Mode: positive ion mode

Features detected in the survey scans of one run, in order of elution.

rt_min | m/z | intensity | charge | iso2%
15.89 | 650.659 | 2.7e1 | - | -
15.89 | 520.480 | 1.9e1 | - | -
15.90 | 633.622 | 1.6e1 | - | -
15.90 | 498.515 | 1.6e1 | - | -
15.90 | 505.469 | 8.4e0 | - | -
15.90 | 691.713 | 8.1e0 | - | -
15.91 | 223.990 | 3.8e1 | - | -
15.91 | 550.530 | 3.7e1 | - | -
15.91 | 624.651 | 2.7e1 | - | -
15.91 | 603.562 | 1.5e1 | - | -
15.91 | 185.999 | 7.1e0 | - | -
15.91 | 186.980 | 3.2e1 | - | -
15.91 | 534.504 | 2.2e1 | - | -
15.91 | 563.528 | 1.8e1 | - | -
15.91 | 678.676 | 1.7e1 | - | -
15.91 | 702.691 | 1.3e1 | - | -
15.91 | 149.025 | 1.2e1 | - | -
15.91 | 699.642 | 1.0e1 | - | -
15.92 | 592.580 | 4.9e1 | - | -
15.92 | 566.564 | 4.4e1 | - | -
15.92 | 609.621 | 1.6e1 | - | -
15.92 | 649.640 | 1.3e1 | - | -
15.92 | 654.617 | 1.3e1 | - | -
15.93 | 406.333 | 3.6e1 | - | -
15.93 | 554.569 | 3.3e1 | - | -
15.93 | 577.561 | 2.0e1 | - | -
15.93 | 927.245 | 1.5e1 | - | -
15.93 | 114.018 | 1.1e1 | - | -
15.93 | 671.621 | 6.1e0 | - | -
15.94 | 538.534 | 4.0e1 | - | -
15.94 | 602.566 | 3.0e1 | - | -
15.94 | 521.502 | 2.2e1 | - | -
15.94 | 715.212 | 1.8e1 | 1 | -
15.95 | 564.556 | 4.4e1 | - | -
15.95 | 590.568 | 3.6e1 | - | -
15.95 | 560.520 | 2.5e1 | - | -
15.95 | 115.964 | 1.9e1 | - | -
15.95 | 101.511 | 1.5e1 | - | -
15.95 | 535.496 | 1.2e1 | - | -
15.95 | 584.629 | 8.7e0 | - | -
15.96 | 580.584 | 4.9e1 | - | -
15.96 | 568.582 | 3.8e1 | - | -
15.96 | 562.535 | 3.6e1 | - | -
15.96 | 567.562 | 2.4e1 | - | -
15.96 | 385.244 | 9.3e0 | - | -
15.96 | 674.671 | 2.6e1 | - | -
15.96 | 520.493 | 2.0e1 | - | -
15.96 | 514.537 | 1.3e1 | - | -
15.96 | 687.659 | 1.2e1 | - | -
15.96 | 619.452 | 9.2e0 | - | -
15.96 | 663.461 | 7.1e0 | - | -
15.97 | 182.970 | 4.1e1 | - | -
15.97 | 622.627 | 3.7e1 | - | -
15.97 | 522.509 | 3.0e1 | - | -
15.97 | 662.668 | 2.2e1 | - | -
15.97 | 103.956 | 2.1e1 | - | -
15.97 | 603.434 | 1.9e1 | - | -
15.97 | 579.586 | 1.5e1 | - | -
15.97 | 527.527 | 1.0e1 | - | -
15.98 | 482.473 | 2.1e1 | - | -
15.98 | 678.688 | 2.0e1 | - | -
15.98 | 637.657 | 1.8e1 | - | -
15.98 | 165.991 | 1.7e1 | - | -
15.98 | 670.629 | 1.5e1 | - | -
15.99 | 554.549 | 3.8e1 | - | -
15.99 | 650.655 | 3.2e1 | - | -
15.99 | 245.882 | 2.9e1 | - | -
15.99 | 593.575 | 2.7e1 | - | -
15.99 | 588.547 | 2.3e1 | - | -
15.99 | 595.607 | 2.2e1 | - | -
15.99 | 664.658 | 2.0e1 | - | -
15.99 | 612.655 | 1.6e1 | - | -
15.99 | 217.112 | 1.2e1 | - | -
16.00 | 275.273 | 3.6e1 | - | -
16.00 | 652.657 | 2.4e1 | - | -
16.00 | 145.957 | 2.2e1 | - | -
16.00 | 138.978 | 1.2e1 | - | -
16.01 | 554.562 | 3.9e1 | - | -
16.01 | 608.596 | 3.5e1 | - | -
16.01 | 548.517 | 2.8e1 | - | -
16.01 | 616.576 | 2.7e1 | - | -
16.01 | 596.606 | 2.6e1 | - | -
16.01 | 644.615 | 2.5e1 | - | -
16.01 | 492.262 | 1.9e1 | - | -
16.02 | 143.964 | 4.5e1 | - | -
16.02 | 676.669 | 2.3e1 | - | -
16.02 | 544.483 | 1.7e1 | - | -
16.02 | 112.088 | 1.1e1 | - | -
16.02 | 170.102 | 1.1e1 | - | -
16.02 | 332.298 | 3.8e1 | - | -
16.02 | 200.167 | 3.4e1 | - | -
16.02 | 256.158 | 2.5e1 | - | -
16.02 | 142.996 | 1.9e1 | - | -
16.02 | 527.528 | 9.1e0 | - | -
16.03 | 140.997 | 4.3e1 | - | -
16.03 | 514.542 | 1.2e1 | - | -
16.04 | 537.525 | 2.1e1 | - | -
16.04 | 110.021 | 2.1e1 | - | -
16.04 | 682.621 | 1.3e1 | - | -
16.04 | 405.357 | 1.1e1 | - | -
16.04 | 114.018 | 8.1e0 | - | -
16.04 | 157.082 | 7.1e0 | - | -
16.05 | 632.613 | 2.9e1 | - | -
16.05 | 546.490 | 1.9e1 | - | -
16.05 | 103.954 | 1.8e1 | - | -
16.06 | 538.543 | 4.6e1 | 1 | -
16.06 | 567.576 | 2.5e1 | - | -
16.06 | 597.610 | 1.8e1 | - | -
16.06 | 575.537 | 1.5e1 | - | -
16.07 | 576.556 | 3.4e1 | - | -
16.07 | 624.642 | 3.4e1 | - | -
16.07 | 427.333 | 3.4e1 | - | -
16.07 | 610.631 | 3.1e1 | - | -
16.07 | 102.130 | 2.6e1 | - | -
16.07 | 512.512 | 2.2e1 | - | -
16.07 | 600.541 | 1.6e1 | - | -
16.07 | 645.604 | 1.5e1 | - | -
16.07 | 615.550 | 1.3e1 | - | -
16.07 | 443.346 | 1.1e1 | - | -
16.07 | 101.017 | 8.3e0 | - | -
16.07 | 730.741 | 8.1e0 | - | -
16.08 | 606.600 | 4.8e1 | - | -
16.08 | 623.631 | 1.8e1 | - | -
16.08 | 631.612 | 1.5e1 | - | -
16.08 | 105.954 | 1.3e1 | - | -
16.08 | 286.914 | 1.3e1 | - | -
16.09 | 578.576 | 4.1e1 | - | -
16.09 | 140.998 | 4.0e1 | - | -
16.09 | 554.553 | 3.4e1 | - | -
16.09 | 595.599 | 2.3e1 | - | -
16.09 | 603.551 | 1.9e1 | - | -
16.09 | 639.667 | 1.7e1 | - | -
16.09 | 572.525 | 1.5e1 | - | -
16.09 | 468.460 | 8.1e0 | - | -
16.10 | 141.990 | 2.7e1 | - | -
16.10 | 534.504 | 2.3e1 | - | -
16.10 | 658.629 | 2.0e1 | - | -
16.10 | 508.481 | 1.8e1 | - | -
16.10 | 158.963 | 5.1e0 | - | -
16.11 | 243.890 | 4.6e1 | - | -
16.11 | 548.529 | 2.8e1 | - | -
16.11 | 284.305 | 1.9e1 | - | -
16.11 | 355.298 | 8.1e0 | - | -
16.12 | 538.532 | 3.5e1 | - | -
16.12 | 616.586 | 3.1e1 | - | -
16.12 | 546.500 | 1.8e1 | - | -
16.12 | 170.099 | 1.3e1 | - | -
16.12 | 528.548 | 1.2e1 | - | -
16.13 | 662.647 | 2.8e1 | - | -
16.13 | 101.011 | 1.6e1 | - | -
16.13 | 584.494 | 1.4e1 | - | -
16.13 | 617.600 | 1.2e1 | - | -
16.13 | 113.968 | 6.3e0 | - | -
16.13 | 548.510 | 2.8e1 | - | -
16.13 | 662.661 | 2.4e1 | - | -
16.13 | 702.691 | 1.2e1 | - | -
16.13 | 138.989 | 1.0e1 | - | -
16.13 | 507.459 | 9.1e0 | - | -
16.14 | 594.602 | 3.9e1 | 1 | -
16.14 | 602.567 | 2.9e1 | - | -
16.14 | 494.476 | 1.7e1 | 3 | -
16.14 | 589.542 | 1.5e1 | - | -
16.14 | 397.295 | 7.1e0 | - | -
16.15 | 664.672 | 2.4e1 | - | -
16.15 | 102.131 | 2.2e1 | - | -
16.15 | 577.555 | 2.1e1 | - | -
16.16 | 634.624 | 3.1e1 | - | -
16.16 | 554.571 | 3.0e1 | - | -
16.16 | 145.961 | 1.9e1 | - | -
16.16 | 513.528 | 8.1e0 | - | -
16.17 | 566.564 | 4.5e1 | 1 | -
16.17 | 632.608 | 3.3e1 | - | -
16.17 | 538.540 | 3.0e1 | - | -
16.17 | 228.199 | 3.0e1 | - | -
16.17 | 534.502 | 2.3e1 | - | -
16.17 | 671.659 | 2.1e1 | - | -
16.17 | 498.511 | 1.8e1 | - | -
16.17 | 165.998 | 1.2e1 | - | -
16.18 | 250.181 | 4.2e1 | - | -
16.18 | 301.291 | 4.1e1 | - | -
16.18 | 588.547 | 2.1e1 | - | -
16.18 | 581.578 | 1.9e1 | - | -
16.18 | 629.598 | 1.1e1 | - | -
16.18 | 564.545 | 3.5e1 | - | -
16.18 | 662.661 | 2.4e1 | - | -
16.18 | 149.027 | 1.5e1 | - | -
16.18 | 280.268 | 1.1e1 | - | -
16.19 | 610.632 | 3.3e1 | - | -
16.19 | 596.617 | 3.0e1 | - | -
16.19 | 619.604 | 2.2e1 | - | -
16.19 | 542.573 | 1.6e1 | - | -
16.20 | 630.597 | 3.0e1 | - | -
16.20 | 406.332 | 2.6e1 | - | -
16.20 | 676.668 | 1.9e1 | - | -
16.20 | 656.616 | 1.9e1 | - | -
16.20 | 484.492 | 1.5e1 | - | -
16.21 | 103.958 | 2.5e1 | - | -
16.21 | 602.559 | 2.0e1 | - | -
16.21 | 605.582 | 1.3e1 | - | -
16.21 | 105.954 | 1.1e1 | - | -
16.22 | 606.589 | 3.8e1 | - | -
16.22 | 568.580 | 3.4e1 | - | -
16.22 | 141.960 | 3.2e1 | - | -
16.22 | 553.553 | 1.9e1 | - | -
16.22 | 600.546 | 1.8e1 | - | -
16.22 | 443.336 | 1.6e1 | - | -
16.22 | 509.490 | 1.0e1 | - | -
16.22 | 171.146 | 7.1e0 | - | -
16.23 | 608.605 | 3.7e1 | - | -
16.23 | 182.964 | 2.9e1 | - | -
16.23 | 636.643 | 2.7e1 | - | -
16.23 | 638.664 | 2.4e1 | - | -
16.23 | 514.540 | 1.5e1 | - | -
16.23 | 585.499 | 8.1e0 | - | -
16.24 | 563.543 | 1.8e1 | - | -
16.24 | 927.237 | 1.8e1 | - | -
16.24 | 101.005 | 8.2e0 | - | -
16.24 | 606.600 | 3.7e1 | - | -
16.24 | 564.551 | 3.5e1 | - | -
16.24 | 597.602 | 2.0e1 | - | -
16.24 | 658.621 | 1.8e1 | - | -
16.24 | 676.689 | 1.7e1 | - | -
16.24 | 140.968 | 1.6e1 | - | -
16.25 | 642.607 | 1.9e1 | - | -
16.25 | 102.073 | 1.2e1 | - | -
16.25 | 704.703 | 9.1e0 | - | -
16.25 | 505.448 | 8.7e0 | - | -
16.25 | 519.465 | 8.3e0 | - | -
16.25 | 479.436 | 6.1e0 | - | -
16.26 | 634.154 | 4.4e1 | - | -
16.26 | 594.597 | 3.8e1 | - | -
16.26 | 146.981 | 3.7e1 | - | -
16.26 | 604.575 | 3.2e1 | - | -
16.26 | 635.145 | 2.8e1 | - | -
16.26 | 310.313 | 2.6e1 | - | -
16.26 | 553.563 | 2.0e1 | - | -
16.26 | 165.994 | 1.1e1 | - | -
16.26 | 393.291 | 9.8e0 | - | -
16.26 | 112.089 | 9.1e0 | - | -
16.27 | 182.972 | 3.7e1 | - | -
16.27 | 102.092 | 1.4e1 | - | -
16.27 | 511.497 | 1.1e1 | - | -
16.27 | 713.684 | 5.1e0 | - | -
16.28 | 636.653 | 3.0e1 | - | -
16.28 | 223.994 | 2.5e1 | - | -
16.28 | 112.518 | 1.8e1 | - | -
16.28 | 149.024 | 1.4e1 | - | -
16.29 | 319.306 | 3.3e1 | - | -
16.29 | 648.631 | 2.8e1 | - | -
16.29 | 607.597 | 2.2e1 | - | -
16.29 | 692.715 | 1.8e1 | - | -
16.29 | 243.886 | 3.9e1 | - | -
16.29 | 571.478 | 1.9e1 | - | -
16.29 | 579.572 | 1.8e1 | - | -
16.29 | 145.964 | 1.7e1 | - | -
16.29 | 688.673 | 1.5e1 | - | -
16.29 | 136.025 | 1.3e1 | - | -
16.29 | 115.966 | 9.1e0 | - | -
16.30 | 548.510 | 2.8e1 | - | -
16.30 | 615.563 | 1.2e1 | - | -
16.31 | 103.958 | 2.4e1 | - | -
16.31 | 572.514 | 1.5e1 | - | -
16.31 | 665.679 | 1.2e1 | - | -
16.31 | 693.730 | 1.1e1 | - | -
16.31 | 290.208 | 7.2e0 | - | -
16.32 | 102.132 | 2.8e1 | - | -
16.32 | 453.794 | 2.1e1 | - | -
16.32 | 110.018 | 1.3e1 | - | -
16.32 | 259.151 | 7.1e0 | - | -
16.33 | 578.563 | 3.3e1 | - | -
16.33 | 562.536 | 2.4e1 | - | -
16.33 | 664.662 | 2.1e1 | - | -
16.33 | 584.606 | 1.3e1 | - | -
16.33 | 715.214 | 1.3e1 | - | -
16.34 | 141.000 | 3.5e1 | - | -
16.34 | 602.557 | 2.1e1 | - | -
16.34 | 546.499 | 1.6e1 | - | -
16.34 | 508.488 | 1.5e1 | - | -
16.34 | 520.477 | 1.4e1 | - | -
16.35 | 526.537 | 2.2e1 | - | -
16.35 | 633.605 | 1.7e1 | - | -
16.35 | 147.931 | 8.1e0 | - | -
16.35 | 663.472 | 7.1e0 | - | -
16.35 | 574.551 | 1.5e1 | - | -
16.35 | 635.618 | 1.3e1 | - | -
16.35 | 101.506 | 1.0e1 | - | -
16.36 | 580.579 | 3.9e1 | - | -
16.36 | 522.517 | 2.4e1 | - | -
16.36 | 647.629 | 1.5e1 | - | -
16.36 | 170.101 | 1.2e1 | - | -
16.37 | 672.645 | 1.6e1 | - | -
16.37 | 512.536 | 1.2e1 | - | -
16.37 | 105.953 | 1.0e1 | - | -
16.37 | 706.735 | 1.0e1 | - | -
16.37 | 638.234 | 9.4e0 | - | -
16.38 | 678.711 | 1.9e1 | - | -
16.38 | 710.663 | 7.8e0 | - | -
16.39 | 606.592 | 3.7e1 | 1 | -
16.39 | 644.621 | 1.7e1 | - | -
16.39 | 520.499 | 1.1e1 | - | -
16.39 | 603.552 | 9.6e0 | - | -
16.40 | 146.982 | 4.3e1 | - | -
16.40 | 604.580 | 3.0e1 | - | -
16.40 | 577.560 | 1.9e1 | - | -
16.40 | 637.633 | 1.8e1 | - | -
16.40 | 686.663 | 1.4e1 | - | -
16.40 | 659.634 | 1.0e1 | - | -
16.40 | 486.502 | 7.1e0 | - | -
16.40 | 622.624 | 2.9e1 | - | -
16.40 | 610.625 | 2.4e1 | - | -
16.40 | 721.369 | 2.4e1 | - | -
16.40 | 565.544 | 1.9e1 | - | -
16.40 | 337.327 | 1.9e1 | - | -
16.40 | 663.660 | 1.4e1 | - | -
16.41 | 608.615 | 2.9e1 | - | -
16.41 | 568.576 | 2.9e1 | - | -
16.41 | 793.577 | 2.2e1 | - | -
16.41 | 284.916 | 2.2e1 | - | -
16.41 | 170.092 | 1.4e1 | - | -
16.41 | 113.018 | 1.3e1 | - | -
16.42 | 625.200 | 3.9e1 | - | -
16.42 | 539.522 | 2.3e1 | - | -
16.43 | 102.129 | 3.7e1 | - | -
16.43 | 648.649 | 2.4e1 | - | -
16.43 | 676.656 | 2.0e1 | - | -
16.43 | 635.636 | 1.7e1 | - | -
16.43 | 656.632 | 1.1e1 | - | -
16.43 | 718.701 | 1.0e1 | - | -
16.44 | 592.576 | 4.6e1 | - | -
16.44 | 618.594 | 3.5e1 | - | -
16.44 | 103.959 | 2.8e1 | - | -
16.44 | 534.493 | 1.5e1 | - | -
16.44 | 676.674 | 1.5e1 | - | -
16.44 | 443.341 | 1.4e1 | - | -
16.44 | 601.537 | 1.3e1 | - | -
16.44 | 157.080 | 7.1e0 | - | -
16.45 | 538.537 | 3.2e1 | - | -
16.45 | 632.618 | 2.3e1 | - | -
16.45 | 614.199 | 1.6e1 | - | -
16.45 | 537.492 | 1.5e1 | - | -
16.45 | 642.612 | 1.5e1 | - | -
16.45 | 102.090 | 1.3e1 | - | -
16.46 | 143.961 | 4.2e1 | - | -
16.46 | 674.651 | 2.0e1 | - | -
16.46 | 406.328 | 2.0e1 | - | -
16.46 | 631.609 | 1.1e1 | - | -
16.46 | 100.014 | 1.1e1 | - | -
16.46 | 578.572 | 3.3e1 | - | -
16.46 | 634.627 | 2.8e1 | - | -
16.46 | 650.660 | 2.2e1 | - | -
16.46 | 658.640 | 1.8e1 | - | -
16.47 | 626.204 | 3.0e1 | - | -
16.47 | 182.188 | 2.4e1 | - | -
16.47 | 574.526 | 1.8e1 | - | -
16.47 | 547.500 | 8.5e0 | - | -
16.48 | 587.518 | 1.2e1 | - | -
16.48 | 392.296 | 9.1e0 | - | -
16.49 | 243.889 | 2.9e1 | - | -
16.49 | 610.620 | 2.5e1 | - | -
16.49 | 413.269 | 2.5e1 | - | -
16.49 | 140.998 | 2.1e1 | - | -
16.49 | 602.576 | 2.0e1 | - | -
16.49 | 484.490 | 9.1e0 | - | -
16.49 | 631.627 | 7.1e0 | - | -
16.50 | 184.988 | 3.4e1 | - | -
16.50 | 620.605 | 2.5e1 | - | -
16.50 | 522.507 | 2.2e1 | - | -
16.50 | 546.494 | 1.6e1 | - | -
16.50 | 575.527 | 1.5e1 | - | -
16.50 | 298.313 | 8.4e0 | - | -
16.51 | 548.522 | 2.0e1 | - | -
16.51 | 740.721 | 7.1e0 | - | -
16.51 | 141.956 | 2.5e1 | - | -
16.51 | 563.536 | 1.6e1 | - | -
16.51 | 523.485 | 1.4e1 | - | -
16.51 | 597.511 | 8.0e0 | - | -
16.52 | 566.562 | 3.6e1 | - | -
16.52 | 480.436 | 6.1e0 | - | -
16.53 | 149.024 | 1.5e1 | - | -
16.53 | 625.640 | 1.0e1 | - | -
16.53 | 142.994 | 9.1e0 | - | -
16.54 | 146.982 | 4.6e1 | - | -
16.54 | 646.634 | 2.8e1 | - | -
16.54 | 540.536 | 2.2e1 | - | -
16.54 | 105.958 | 1.7e1 | - | -
16.54 | 623.634 | 1.6e1 | - | -
16.54 | 142.098 | 1.0e1 | - | -
16.54 | 425.209 | 7.1e0 | - | -
16.55 | 594.593 | 3.6e1 | - | -
16.55 | 590.558 | 3.5e1 | - | -
16.55 | 576.546 | 2.6e1 | - | -
16.55 | 660.642 | 2.1e1 | - | -
16.55 | 617.471 | 1.3e1 | - | -
16.55 | 545.474 | 1.1e1 | - | -
16.55 | 112.519 | 1.0e1 | - | -
16.55 | 559.480 | 8.1e0 | - | -
16.56 | 550.526 | 2.5e1 | - | -
16.56 | 680.699 | 1.2e1 | - | -
16.56 | 478.440 | 8.1e0 | - | -
16.57 | 498.510 | 1.2e1 | - | -
